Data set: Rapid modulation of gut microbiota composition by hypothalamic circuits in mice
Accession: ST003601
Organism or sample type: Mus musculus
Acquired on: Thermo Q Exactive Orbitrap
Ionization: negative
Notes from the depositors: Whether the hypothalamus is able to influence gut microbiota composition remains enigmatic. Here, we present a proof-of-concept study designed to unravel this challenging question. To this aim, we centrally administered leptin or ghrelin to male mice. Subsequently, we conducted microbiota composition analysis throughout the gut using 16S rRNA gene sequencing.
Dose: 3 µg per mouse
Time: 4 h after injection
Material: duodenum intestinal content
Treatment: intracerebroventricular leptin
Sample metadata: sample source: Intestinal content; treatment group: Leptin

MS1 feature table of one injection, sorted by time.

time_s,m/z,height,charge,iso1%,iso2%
819,303.1304,6.4e4,-,-,-
822,71.0139,2.3e5,-,-,-
822,248.9219,2.2e5,-,-,-
822,187.9425,1.8e5,-,-,-
822,182.9825,1.6e5,-,-,-
822,232.9317,1.5e5,-,-,-
822,182.9802,9.2e4,-,-,-
822,91.9907,7.1e4,-,-,-
822,233.9304,5.2e4,-,-,-
822,221.9033,5.0e4,-,-,-
822,267.9525,4.8e4,-,-,-
822,183.0047,3.9e4,-,-,-
822,153.0316,2.2e4,-,-,-
825,86.0000,3.2e5,-,-,-
825,175.0257,2.1e5,-,-,-
825,628.0581,1.3e5,-,-,-
825,235.9265,5.6e4,-,-,-
825,126.0210,4.5e4,-,-,-
825,159.0674,4.2e4,-,-,-
825,188.9825,3.8e4,-,-,-
825,168.9821,3.6e4,-,-,-
825,186.9346,3.5e4,-,-,-
825,62.9853,2.9e4,-,-,-
828,259.1044,2.1e5,-,-,-
828,322.0446,1.1e5,-,-,-
828,103.0048,4.5e4,-,-,-
828,226.9968,4.0e4,-,-,-
828,84.0096,3.3e4,-,-,-
832,134.8663,2.6e5,-,-,-
832,217.9923,1.4e5,-,-,-
832,66.0097,1.1e5,-,-,-
832,435.2360,8.9e4,-,-,-
832,181.9482,7.8e4,-,-,-
832,237.9504,5.8e4,-,-,-
832,249.9424,4.6e4,-,-,-
832,88.0412,4.6e4,-,-,-
832,143.0724,3.4e4,-,-,-
832,323.0289,2.7e4,-,-,-
835,164.9580,2.0e5,-,-,-
835,136.8643,1.4e5,-,-,-
835,292.1149,1.3e5,-,-,-
835,229.9376,8.5e4,-,-,-
835,121.9453,7.8e4,-,-,-
835,154.9294,4.7e4,-,-,-
835,118.9053,4.4e4,-,-,-
835,146.9245,4.3e4,-,-,-
835,181.0376,3.7e4,-,-,-
835,113.0257,3.5e4,-,-,-
835,280.0283,3.4e4,-,-,-
838,232.0941,4.4e5,-,-,-
838,159.9663,6.0e4,-,-,-
838,236.0052,4.3e4,-,-,-
838,390.8705,4.1e4,-,-,-
838,69.0094,4.0e4,-,-,-
838,144.0314,3.3e4,-,-,-
838,178.9741,2.7e4,-,-,-
838,260.9162,2.3e4,-,-,-
838,173.9583,2.1e4,-,-,-
838,244.9857,2.0e4,-,-,-
841,313.9310,4.7e4,-,-,-
844,169.0515,8.9e4,-,-,-
844,245.0890,8.0e4,-,-,-
844,188.9338,4.2e4,-,-,-
844,265.9504,3.5e4,-,-,-
844,82.9546,3.1e4,-,-,-
844,147.9641,2.5e4,-,-,-
848,132.8691,5.0e5,-,-,-
848,357.2509,1.3e5,-,-,-
848,248.9603,1.2e5,-,-,-
848,232.9446,6.5e4,-,-,-
848,124.0086,4.3e4,-,-,-
848,144.9245,3.9e4,-,-,-
848,207.9999,3.2e4,-,-,-
848,125.0368,2.6e4,-,-,-
851,90.9813,3.6e5,-,-,-
851,91.0284,2.4e5,-,-,-
851,218.0787,2.0e5,-,-,-
851,172.9587,1.7e5,-,-,-
851,182.9828,1.6e5,-,-,-
851,377.1315,1.2e5,-,-,-
851,254.0153,1.0e5,-,-,-
851,236.9535,6.8e4,-,-,-
851,116.0366,6.5e4,-,-,-
851,107.9951,5.2e4,-,-,-
851,558.0650,4.3e4,-,-,-
851,162.9410,3.1e4,-,-,-
851,194.0829,3.1e4,-,-,-
851,114.0209,3.0e4,-,-,-
851,143.0724,2.4e4,-,-,-
854,68.9958,4.1e5,-,-,-
854,160.8430,2.3e5,-,-,-
854,182.9977,1.1e5,-,-,-
854,174.0029,8.1e4,-,-,-
854,121.0055,4.2e4,-,-,-
854,160.0448,3.6e4,-,-,-
854,145.9429,3.3e4,-,-,-
854,142.9973,2.5e4,-,-,-
857,112.9386,4.8e5,-,-,-
857,162.8402,2.8e5,-,-,-
857,180.9739,2.1e5,-,-,-
